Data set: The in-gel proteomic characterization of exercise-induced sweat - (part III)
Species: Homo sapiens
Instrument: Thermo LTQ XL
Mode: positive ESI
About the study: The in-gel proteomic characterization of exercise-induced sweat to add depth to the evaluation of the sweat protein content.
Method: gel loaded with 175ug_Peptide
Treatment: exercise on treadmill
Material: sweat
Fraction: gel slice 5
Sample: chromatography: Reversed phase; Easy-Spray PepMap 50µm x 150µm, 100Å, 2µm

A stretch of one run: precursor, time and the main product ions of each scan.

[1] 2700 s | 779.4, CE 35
761.2 = 100
762.3 = 92
664.5 = 42
666.3 = 41
551.3 = 39
751.6 = 32
480.2 = 28
744.4 = 22
534.2 = 17
734.5 = 16
647.4 = 16
437.2 = 13
750.9 = 11
733.6 = 10
743.2 = 10
646.4 = 9
648.4 = 9
665.6 = 8
619.4 = 8
636.4 = 8
591.2 = 7
663.9 = 6
609.3 = 6
649.4 = 5
552.3 = 5
533.2 = 5
758.8 = 5
506.2 = 5

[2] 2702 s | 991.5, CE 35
973.5 = 100
974.5 = 99
878.6 = 87
963.8 = 51
972.8 = 38
946.5 = 31
963.1 = 30
860.5 = 25
877.8 = 25
892.6 = 21
956.6 = 14
761.4 = 13
764.4 = 12
777.5 = 11
805.5 = 11
876.6 = 10
763.4 = 10
779.4 = 9
972.0 = 9
664.5 = 8
551.4 = 8
854.9 = 7
947.6 = 7
861.7 = 7
862.5 = 7
550.5 = 6
850.5 = 6
955.6 = 6

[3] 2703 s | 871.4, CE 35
725.4 = 100
852.8 = 43
626.3 = 43
853.7 = 35
799.4 = 19
756.9 = 16
743.2 = 16
707.4 = 14
697.5 = 13
512.3 = 12
835.2 = 11
670.4 = 10
813.2 = 10
608.4 = 9
734.9 = 8
694.5 = 8
840.3 = 8
808.0 = 7
366.3 = 7
817.3 = 7
598.5 = 7
850.7 = 7
489.0 = 6
825.6 = 6
861.6 = 6
494.2 = 6
826.7 = 6
627.4 = 6

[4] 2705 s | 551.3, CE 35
534.3 = 100
533.2 = 72
523.2 = 29
252.1 = 23
506.3 = 17
516.2 = 15
438.2 = 13
437.2 = 11
347.3 = 9
515.2 = 8
532.2 = 7
363.2 = 6
409.2 = 5
505.2 = 5
381.1 = 5
306.2 = 4
466.2 = 4
531.0 = 4
456.9 = 4
324.0 = 4
234.1 = 4
507.4 = 4
419.3 = 3
365.2 = 3

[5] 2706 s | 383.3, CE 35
365.0 = 100
355.1 = 80
270.0 = 46
237.2 = 30
366.0 = 18
209.1 = 9
338.2 = 8
339.1 = 8
362.9 = 7
347.3 = 7
298.1 = 7
284.0 = 7
269.2 = 6
341.9 = 6
289.0 = 6
383.1 = 5
337.0 = 4
246.2 = 4
294.1 = 4
323.7 = 3
224.7 = 3
346.6 = 3

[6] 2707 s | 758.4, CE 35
740.5 = 100
741.5 = 72
739.7 = 32
714.5 = 25
698.3 = 17
643.9 = 14
480.3 = 12
723.5 = 11
696.3 = 11
673.3 = 9
713.6 = 8
680.6 = 8
722.5 = 8
584.2 = 8
359.2 = 8
721.7 = 7
664.8 = 7
663.7 = 7
567.3 = 7
621.9 = 7
681.5 = 7
601.5 = 6
602.4 = 6
645.2 = 6
566.3 = 6
693.9 = 6
365.2 = 6
462.2 = 6

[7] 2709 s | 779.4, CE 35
762.4 = 100
761.4 = 68
751.4 = 40
664.4 = 37
551.3 = 36
666.4 = 36
480.3 = 24
744.3 = 22
734.4 = 17
760.6 = 16
534.4 = 16
647.4 = 15
437.2 = 11
743.3 = 10
665.8 = 9
619.4 = 8
591.2 = 8
646.4 = 7
648.4 = 7
649.3 = 7
707.4 = 6
636.4 = 6
733.5 = 6
609.3 = 5
690.5 = 5
252.2 = 5
631.3 = 5
552.3 = 5

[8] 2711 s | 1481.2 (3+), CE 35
1384.3 = 100
1463.5 = 97
1747.7 = 91
1602.3 = 74
1893.4 = 72
1459.8 = 71
1529.2 = 54
1418.0 = 47
1385.2 = 39
1416.8 = 37
1206.5 = 37
1448.1 = 32
1371.9 = 30
1784.6 = 30
1853.3 = 26
1437.0 = 25
1189.5 = 22
1287.7 = 21
1050.1 = 21
1674.5 = 20
1882.4 = 19
1792.0 = 18
1930.0 = 16
1438.4 = 16
1776.6 = 15
1597.9 = 15
1407.5 = 14
1616.6 = 13

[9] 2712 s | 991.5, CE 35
973.6 = 100
878.4 = 97
974.5 = 96
963.4 = 85
972.8 = 40
860.4 = 23
946.7 = 20
892.6 = 19
877.5 = 18
956.6 = 17
551.3 = 17
763.5 = 13
777.5 = 11
779.4 = 11
876.6 = 11
664.4 = 11
861.4 = 10
862.5 = 10
946.1 = 10
805.4 = 9
874.3 = 8
760.6 = 8
692.5 = 7
761.4 = 7
764.5 = 7
947.5 = 7
955.0 = 7
972.0 = 6

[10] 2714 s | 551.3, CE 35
534.2 = 100
533.1 = 51
523.3 = 28
252.2 = 18
532.4 = 17
437.3 = 14
516.2 = 14
438.3 = 12
506.2 = 11
515.0 = 8
347.3 = 7
457.0 = 7
505.3 = 7
507.1 = 6
363.3 = 6
531.0 = 5
365.1 = 4
324.3 = 4
466.5 = 4
480.2 = 4
388.3 = 4
381.1 = 3

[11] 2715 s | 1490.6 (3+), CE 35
1346.7 = 100
1394.9 = 100
1763.6 = 66
1909.0 = 62
1473.8 = 59
1544.6 = 54
1474.8 = 51
1618.1 = 45
1452.7 = 26
1340.2 = 24
1617.5 = 22
1836.1 = 20
1475.9 = 20
1762.7 = 19
1690.3 = 18
1346.0 = 18
1012.9 = 17
1945.7 = 17
1281.4 = 15
1411.7 = 15
1762.1 = 15
1419.9 = 14
1353.8 = 14
1447.8 = 14
1598.8 = 14
1344.0 = 13
1350.6 = 13
1401.6 = 13

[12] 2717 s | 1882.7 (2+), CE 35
1736.6 = 100
1615.8 = 20
1591.1 = 10
1663.7 = 9
1408.3 = 8
1518.1 = 8
1761.8 = 8
1655.6 = 8
1803.0 = 7
657.0 = 7
1552.7 = 6
1818.6 = 6
1554.0 = 6
1055.7 = 6
1766.1 = 5
1436.9 = 5
1739.7 = 5
1056.4 = 4
1612.0 = 4
803.6 = 4
1744.2 = 3
1254.4 = 3
1823.2 = 3

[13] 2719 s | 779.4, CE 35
762.5 = 100
761.7 = 78
664.5 = 47
666.5 = 40
551.3 = 38
751.5 = 35
760.9 = 35
480.2 = 27
744.2 = 26
734.5 = 19
534.3 = 16
437.2 = 14
647.4 = 13
665.7 = 10
743.2 = 10
552.4 = 9
646.6 = 9
619.3 = 8
591.2 = 8
648.4 = 8
707.5 = 7
636.3 = 7
649.4 = 7
733.6 = 6
758.8 = 6
347.3 = 5
690.3 = 5
631.3 = 5

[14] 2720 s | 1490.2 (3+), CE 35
1762.8 = 100
1394.7 = 95
1617.9 = 61
1474.2 = 58
1908.2 = 37
1450.7 = 34
1430.0 = 30
1395.7 = 29
1473.6 = 28
1377.4 = 26
1475.0 = 24
1908.9 = 22
710.7 = 19
1449.2 = 19
746.7 = 19
1762.0 = 18
1200.2 = 18
1346.0 = 18
1297.2 = 17
1544.1 = 16
1893.8 = 15
1719.5 = 14
1339.5 = 14
1804.7 = 13
1265.6 = 13
1454.9 = 13
1465.9 = 13
1288.8 = 12

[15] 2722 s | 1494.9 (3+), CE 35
1302.1 = 100
1205.1 = 75
1399.1 = 74
783.4 = 21
1451.7 = 20
1204.5 = 12
1452.6 = 11
1769.8 = 10
1478.7 = 7
1915.6 = 7
1395.9 = 7
1796.3 = 6
784.4 = 6
1895.0 = 6
1478.0 = 5
1795.7 = 5
1479.7 = 5
1349.7 = 4
1396.6 = 4
1624.6 = 4
1180.5 = 4
1437.5 = 4
1776.5 = 4
1477.2 = 3
1475.6 = 3
1415.6 = 3
1394.7 = 3
1436.8 = 3

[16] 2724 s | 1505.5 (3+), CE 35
1312.8 = 100
1409.7 = 97
1215.8 = 28
1786.0 = 12
1774.8 = 10
1361.4 = 8
1811.8 = 7
1931.0 = 6
1312.2 = 5
1490.1 = 5
1489.0 = 5
1458.4 = 4
1957.6 = 4
1403.8 = 4
1640.8 = 4
1462.5 = 4
1306.9 = 4
1441.4 = 3

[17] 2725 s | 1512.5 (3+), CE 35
1416.9 = 100
1319.7 = 69
1222.4 = 14
1402.4 = 9
1310.4 = 6
1796.5 = 4
1411.0 = 4
1314.0 = 3
1305.4 = 3
1941.8 = 3
1320.4 = 3

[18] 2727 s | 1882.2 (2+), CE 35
1736.6 = 100
1591.0 = 58
1616.0 = 18
1615.3 = 16
1761.8 = 15
1832.0 = 13
1335.6 = 10
1737.7 = 9
1663.6 = 9
1775.6 = 8
1408.6 = 8
1776.4 = 8
656.9 = 6
1751.0 = 6
1437.0 = 6
1819.0 = 6
1687.4 = 5
1846.9 = 5
1597.8 = 5
1554.0 = 4
1432.9 = 4
1510.0 = 4
1505.9 = 4
1420.5 = 4
1580.0 = 3
1459.5 = 3
1836.2 = 3
1015.6 = 3

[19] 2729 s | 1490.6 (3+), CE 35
1763.3 = 100
1346.6 = 79
1394.7 = 78
1473.9 = 57
1908.9 = 47
1604.1 = 41
1617.4 = 39
1618.2 = 34
1297.3 = 33
1762.4 = 25
1748.2 = 24
1474.7 = 21
1749.2 = 20
1340.0 = 16
1821.3 = 16
1470.3 = 16
1354.2 = 13
711.4 = 13
1298.3 = 12
1395.3 = 12
1399.1 = 12
1338.6 = 12
1544.9 = 11
1385.6 = 11
1284.0 = 11
1465.0 = 10
1602.8 = 10
1449.8 = 10

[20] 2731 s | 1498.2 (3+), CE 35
1208.2 = 100
1305.3 = 100
1402.5 = 59
1296.0 = 25
1198.5 = 24
1774.7 = 22
1800.8 = 18
1920.8 = 16
1401.8 = 16
1920.0 = 15
1354.3 = 15
1629.1 = 10
1481.7 = 10
1207.4 = 9
1353.6 = 9
1304.7 = 9
1199.3 = 9
1256.7 = 8
916.5 = 7
1464.1 = 7
1295.1 = 6
1775.5 = 6
1393.1 = 6
1934.3 = 6
1455.3 = 5
1702.1 = 5
1766.2 = 5
1946.3 = 5

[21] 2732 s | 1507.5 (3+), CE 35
1411.9 = 100
1315.1 = 44
1314.4 = 43
1305.3 = 12
1491.0 = 9
1308.4 = 7
1406.1 = 7
1216.9 = 7
1491.8 = 6
1208.3 = 6
1217.8 = 6
1300.3 = 4
1397.3 = 4
1934.6 = 4
1405.2 = 4
1465.0 = 3

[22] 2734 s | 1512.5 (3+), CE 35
1416.8 = 100
1319.9 = 74
1222.5 = 25
1319.1 = 11
1310.0 = 9
1968.3 = 8
1496.6 = 8
1402.2 = 8
1495.8 = 6
1483.7 = 5
1941.9 = 5
1367.7 = 4
1410.9 = 4
1213.4 = 4
1407.8 = 4
1368.4 = 3
1212.8 = 3
1396.6 = 3
1796.3 = 3

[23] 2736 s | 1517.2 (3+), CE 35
1421.6 = 100
1324.0 = 53
1324.6 = 42
1420.9 = 30
1314.9 = 19
1227.3 = 14
1500.9 = 12
1411.8 = 8
1948.7 = 7
1496.7 = 6
1218.1 = 6
1406.2 = 6
1803.0 = 6
1490.2 = 5
1829.9 = 5
1975.4 = 5
1492.1 = 4
1482.8 = 4
1415.5 = 4
1708.1 = 4
1839.3 = 4
1322.1 = 4
1404.8 = 4
1220.9 = 4
1856.5 = 3
1949.4 = 3
1373.0 = 3
1212.6 = 3

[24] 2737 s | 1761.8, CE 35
1615.7 = 100
1049.6 = 33
1495.7 = 21
903.5 = 15
1615.1 = 15
1743.7 = 13
1717.8 = 13
1395.5 = 11
1597.7 = 9
1571.6 = 9
1717.1 = 7
1412.6 = 6
783.6 = 4
1494.5 = 4
1725.9 = 3

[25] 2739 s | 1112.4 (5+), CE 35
1225.5 = 100
1053.3 = 75
1253.5 = 75
1224.7 = 61
1171.8 = 56
1282.2 = 56
1438.0 = 55
1220.8 = 52
958.8 = 50
1196.2 = 48
1201.9 = 48
1197.0 = 46
959.7 = 43
1344.0 = 38
1045.7 = 38
1251.7 = 35
932.6 = 32
953.0 = 28
1334.5 = 27
1332.5 = 27
1439.0 = 26
951.9 = 25
836.8 = 25
1281.4 = 25
1335.5 = 24
1258.9 = 22
953.9 = 22
1049.9 = 22

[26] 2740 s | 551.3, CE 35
534.3 = 100
533.4 = 48
523.3 = 31
252.0 = 23
516.3 = 15
506.3 = 13
438.2 = 12
347.2 = 10
437.2 = 9
363.2 = 7
532.6 = 6
365.2 = 6
249.1 = 5
381.1 = 4
324.1 = 4
505.5 = 4
409.3 = 4
306.1 = 3
515.2 = 3
419.2 = 3

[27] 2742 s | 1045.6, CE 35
1027.6 = 100
1015.6 = 32
1028.6 = 24
1001.6 = 23
758.5 = 15
741.5 = 8
1010.6 = 8
827.5 = 7
1009.6 = 7
845.4 = 5
997.6 = 5
931.6 = 5
983.6 = 5
984.7 = 4
521.4 = 4
680.6 = 4
391.3 = 4
698.4 = 4
1011.7 = 4
992.4 = 4
932.7 = 3
724.3 = 3

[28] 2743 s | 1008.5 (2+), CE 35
951.3 = 100
836.5 = 62
1201.7 = 57
1045.6 = 55
932.5 = 52
971.5 = 50
837.2 = 34
758.5 = 27
1084.6 = 27
845.4 = 26
991.4 = 21
1202.7 = 20
1314.9 = 19
933.5 = 19
1046.7 = 19
972.7 = 16
942.8 = 15
1171.6 = 14
780.0 = 12
990.6 = 12
714.4 = 10
827.7 = 9
1240.6 = 9
1428.0 = 9
992.4 = 8
1085.6 = 8
1222.6 = 8
894.3 = 7

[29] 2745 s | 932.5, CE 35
914.5 = 100
902.5 = 43
915.5 = 40
888.5 = 25
741.4 = 18
758.4 = 17
884.6 = 13
897.5 = 9
896.5 = 9
698.5 = 7
521.2 = 6
870.5 = 6
898.4 = 6
723.4 = 5
827.5 = 5
408.0 = 5
885.6 = 5
887.9 = 4
472.1 = 4
590.3 = 4
503.2 = 4
539.3 = 4
879.5 = 4
497.2 = 4
391.3 = 4
489.3 = 4
880.6 = 4
705.4 = 3

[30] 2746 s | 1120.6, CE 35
1102.6 = 100
1103.6 = 85
1007.5 = 78
1092.6 = 51
878.5 = 32
1021.5 = 20
1085.6 = 19
1101.9 = 18
1075.6 = 18
860.4 = 17
991.6 = 15
989.6 = 14
1005.8 = 13
779.5 = 13
1074.5 = 13
893.5 = 12
890.4 = 11
1006.7 = 11
1091.8 = 11
662.4 = 11
906.6 = 10
892.4 = 10
765.4 = 9
551.3 = 9
973.5 = 9
982.6 = 8
1097.3 = 8
1076.6 = 8

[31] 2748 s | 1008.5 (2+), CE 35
951.1 = 100
971.6 = 80
836.6 = 79
1045.6 = 78
932.5 = 74
1201.7 = 73
991.9 = 39
1084.6 = 37
845.4 = 33
990.3 = 33
1314.8 = 30
758.5 = 29
942.6 = 25
991.0 = 23
780.0 = 21
989.3 = 17
976.3 = 14
1171.5 = 13
1046.6 = 11
601.5 = 10
964.4 = 10
894.0 = 9
714.7 = 9
1428.0 = 9
914.6 = 9
1240.6 = 9
702.2 = 9
979.5 = 8

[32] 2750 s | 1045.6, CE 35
1027.6 = 100
1028.6 = 32
1015.6 = 31
1001.6 = 25
758.6 = 14
1010.5 = 10
741.4 = 10
1009.6 = 8
997.6 = 7
521.2 = 7
828.5 = 5
698.2 = 5
845.3 = 4
1011.5 = 4
590.5 = 4
652.3 = 4
983.4 = 4
634.3 = 3
827.5 = 3
810.3 = 3
391.3 = 3
723.4 = 3

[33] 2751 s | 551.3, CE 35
534.3 = 100
533.5 = 57
523.3 = 28
252.2 = 25
516.3 = 16
506.3 = 16
438.1 = 14
437.2 = 12
347.2 = 10
532.7 = 10
363.1 = 8
381.3 = 6
365.2 = 5
522.7 = 5
324.1 = 5
515.2 = 5
249.2 = 4
419.2 = 4
267.1 = 4
409.2 = 4
306.1 = 4

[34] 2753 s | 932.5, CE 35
914.6 = 100
902.5 = 57
915.6 = 52
888.5 = 35
913.9 = 34
758.5 = 22
741.4 = 19
884.6 = 19
896.5 = 15
897.4 = 15
698.4 = 11
521.3 = 11
827.3 = 10
898.4 = 8
539.2 = 8
870.6 = 7
885.7 = 7
723.4 = 7
391.2 = 6
879.4 = 6
408.1 = 6
724.5 = 6
867.1 = 6
503.2 = 6
740.5 = 6
909.6 = 5
903.7 = 5
880.5 = 5

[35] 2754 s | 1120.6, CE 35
1102.6 = 100
1103.7 = 93
1007.7 = 71
1092.5 = 55
1102.0 = 27
878.5 = 25
1006.9 = 22
989.5 = 22
1075.6 = 21
1021.7 = 17
1085.6 = 16
991.6 = 14
893.5 = 12
860.4 = 12
1005.6 = 11
761.3 = 10
973.5 = 9
551.3 = 9
890.4 = 9
664.4 = 9
892.5 = 9
906.7 = 9
779.4 = 9
990.6 = 8
1074.6 = 8
1084.6 = 8
765.5 = 8
1105.2 = 8

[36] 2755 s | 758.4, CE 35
740.6 = 100
741.5 = 84
714.5 = 32
739.9 = 25
698.4 = 18
722.3 = 15
723.4 = 15
567.4 = 13
480.1 = 12
566.3 = 11
497.2 = 9
584.3 = 9
724.4 = 8
359.2 = 8
489.4 = 7
270.0 = 7
696.5 = 7
365.2 = 6
590.3 = 6
521.4 = 6
601.3 = 6
680.5 = 6
436.3 = 6
462.3 = 6
602.4 = 5
697.7 = 5
434.3 = 5
710.4 = 5

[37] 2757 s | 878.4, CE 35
860.7 = 100
861.5 = 90
850.4 = 65
765.4 = 46
859.8 = 28
764.8 = 19
833.5 = 18
843.5 = 17
761.4 = 17
779.4 = 15
551.2 = 13
664.5 = 11
832.7 = 10
692.6 = 9
763.4 = 9
650.4 = 8
849.8 = 8
480.3 = 7
749.5 = 7
747.6 = 7
666.3 = 7
651.4 = 6
842.8 = 6
762.4 = 5
579.5 = 5
746.6 = 5
741.4 = 5
748.5 = 5

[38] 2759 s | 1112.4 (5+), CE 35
1225.2 = 100
959.2 = 53
1253.4 = 45
1196.8 = 42
1053.1 = 40
1438.0 = 38
1343.6 = 35
1201.7 = 34
1281.7 = 30
1172.0 = 25
1196.0 = 24
932.5 = 24
1171.3 = 24
953.7 = 23
1045.6 = 23
951.4 = 22
1335.0 = 21
1143.4 = 20
1053.8 = 20
1202.7 = 20
1221.0 = 19
1258.5 = 18
836.9 = 18
1251.4 = 18
1344.5 = 18
1282.4 = 18
952.6 = 18
1439.0 = 17

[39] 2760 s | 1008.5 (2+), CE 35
951.1 = 100
932.5 = 93
836.5 = 84
1045.6 = 80
1201.7 = 80
951.8 = 71
971.5 = 71
837.2 = 65
758.5 = 44
1084.5 = 41
991.4 = 36
845.5 = 34
1202.7 = 34
933.6 = 33
1046.6 = 31
1314.7 = 28
780.3 = 26
972.6 = 25
942.8 = 24
1085.6 = 18
827.7 = 17
658.2 = 16
714.7 = 16
601.7 = 16
990.5 = 16
1171.6 = 15
894.3 = 14
1240.6 = 14

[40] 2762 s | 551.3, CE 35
534.3 = 100
533.3 = 43
523.3 = 29
252.1 = 20
516.2 = 14
506.4 = 12
438.2 = 12
437.2 = 10
532.5 = 8
347.3 = 7
363.1 = 6
515.1 = 5
249.2 = 4
324.2 = 4
381.2 = 4
365.2 = 3
409.3 = 3
419.2 = 3

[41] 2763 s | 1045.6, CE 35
1027.7 = 100
1028.6 = 46
1015.6 = 32
1001.7 = 27
1027.0 = 23
758.6 = 21
1009.7 = 14
741.5 = 13
1010.7 = 11
997.6 = 10
845.5 = 9
521.2 = 8
1001.1 = 8
931.5 = 6
827.4 = 6
652.3 = 5
698.4 = 5
810.5 = 5
539.2 = 5
391.2 = 5
828.4 = 5
590.3 = 5
566.4 = 4
1011.5 = 4
489.2 = 4
932.6 = 4
983.7 = 4
1016.5 = 4

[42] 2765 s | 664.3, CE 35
647.3 = 100
646.4 = 54
636.4 = 40
551.3 = 21
645.8 = 19
619.4 = 15
629.4 = 13
347.2 = 8
478.4 = 7
437.3 = 6
618.4 = 5
252.1 = 5
533.3 = 4
535.4 = 4
628.6 = 4
550.2 = 4
516.2 = 4
534.2 = 3
365.2 = 3
438.3 = 3

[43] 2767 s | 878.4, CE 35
861.5 = 100
860.5 = 72
850.5 = 58
765.6 = 45
859.7 = 23
843.5 = 18
833.5 = 16
764.9 = 15
761.4 = 14
779.5 = 13
551.2 = 12
664.4 = 11
832.7 = 9
849.8 = 9
763.5 = 9
692.4 = 9
650.4 = 8
579.2 = 7
666.3 = 6
480.3 = 6
749.4 = 6
651.4 = 6
842.4 = 5
747.5 = 5
762.4 = 5
741.4 = 5
748.4 = 5
536.3 = 4

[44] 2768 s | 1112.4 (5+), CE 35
1225.2 = 100
1053.5 = 57
1171.7 = 52
1253.3 = 47
1196.2 = 44
1437.6 = 43
1201.7 = 42
959.5 = 39
1282.3 = 34
1344.0 = 34
958.7 = 27
1196.8 = 26
932.6 = 26
1045.6 = 26
1221.0 = 26
1438.4 = 25
836.9 = 23
1281.6 = 22
1335.4 = 21
1297.0 = 20
951.9 = 20
1251.2 = 20
1332.5 = 19
1192.0 = 19
1202.7 = 18
1167.5 = 18
953.0 = 18
1046.6 = 18

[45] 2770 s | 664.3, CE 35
647.5 = 100
646.4 = 71
636.3 = 43
551.3 = 22
619.5 = 18
629.4 = 18
478.3 = 8
252.2 = 7
347.3 = 6
365.2 = 6
550.4 = 5
645.3 = 5
533.3 = 5
618.5 = 5
628.2 = 4
535.4 = 4
437.2 = 4
438.2 = 4
620.5 = 3

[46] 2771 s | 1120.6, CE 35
1103.5 = 100
1102.6 = 85
1007.5 = 72
1092.5 = 60
1102.0 = 40
878.6 = 25
1021.5 = 23
1075.5 = 19
991.7 = 18
989.6 = 16
1085.6 = 15
1006.7 = 14
973.6 = 12
765.4 = 10
893.5 = 10
860.5 = 10
551.2 = 10
1074.7 = 10
1084.8 = 9
906.6 = 9
793.4 = 9
990.5 = 9
664.1 = 9
861.5 = 8
821.5 = 8
779.3 = 8
1076.6 = 8
892.4 = 7

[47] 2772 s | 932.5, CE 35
914.5 = 100
915.5 = 34
902.6 = 32
888.5 = 26
758.5 = 15
741.4 = 13
884.5 = 13
897.5 = 10
896.6 = 9
698.5 = 7
521.3 = 7
898.4 = 5
870.6 = 5
817.8 = 5
408.1 = 5
740.2 = 5
503.3 = 5
903.6 = 4
827.6 = 4
680.3 = 4
590.3 = 4
845.7 = 4
723.4 = 4
901.9 = 4
911.4 = 4
539.4 = 4
880.8 = 4
910.6 = 4

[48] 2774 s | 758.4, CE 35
740.5 = 100
741.5 = 89
739.7 = 32
714.5 = 26
698.5 = 23
480.3 = 16
722.3 = 14
497.4 = 10
584.3 = 10
696.5 = 10
567.4 = 9
680.5 = 9
713.9 = 8
723.6 = 8
697.6 = 8
462.1 = 8
549.3 = 8
722.9 = 8
724.5 = 8
566.2 = 8
673.4 = 7
359.2 = 7
728.4 = 7
558.3 = 7
601.2 = 7
479.4 = 7
270.1 = 7
434.0 = 6

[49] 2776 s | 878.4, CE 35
860.6 = 100
861.5 = 97
850.5 = 63
765.5 = 57
859.8 = 24
833.5 = 19
843.5 = 18
761.4 = 15
779.4 = 13
551.3 = 13
764.7 = 12
692.5 = 12
849.9 = 12
763.5 = 10
664.4 = 10
832.7 = 10
650.4 = 9
579.3 = 8
747.4 = 7
749.4 = 7
666.3 = 7
651.4 = 7
842.3 = 6
480.4 = 6
748.4 = 6
762.5 = 6
746.4 = 5
741.5 = 4

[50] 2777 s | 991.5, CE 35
974.5 = 100
973.5 = 91
878.6 = 81
963.6 = 62
972.7 = 29
946.6 = 22
877.8 = 22
956.5 = 19
860.5 = 19
962.9 = 18
892.5 = 15
876.6 = 13
551.4 = 11
861.4 = 10
664.5 = 10
805.5 = 9
761.4 = 9
862.5 = 9
763.5 = 8
777.5 = 8
955.5 = 8
854.3 = 8
945.6 = 7
765.3 = 7
764.4 = 7
850.6 = 6
859.8 = 6
779.5 = 6

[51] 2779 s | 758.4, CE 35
741.4 = 100
740.5 = 95
739.7 = 36
714.3 = 35
698.4 = 18
696.4 = 15
480.3 = 13
724.4 = 12
567.3 = 12
723.4 = 12
722.0 = 11
359.3 = 9
601.4 = 9
566.3 = 9
365.1 = 8
558.3 = 8
673.3 = 8
584.3 = 8
497.4 = 8
722.6 = 7
663.5 = 7
680.4 = 7
270.2 = 7
462.3 = 6
479.6 = 6
636.3 = 6
710.5 = 6
436.2 = 6
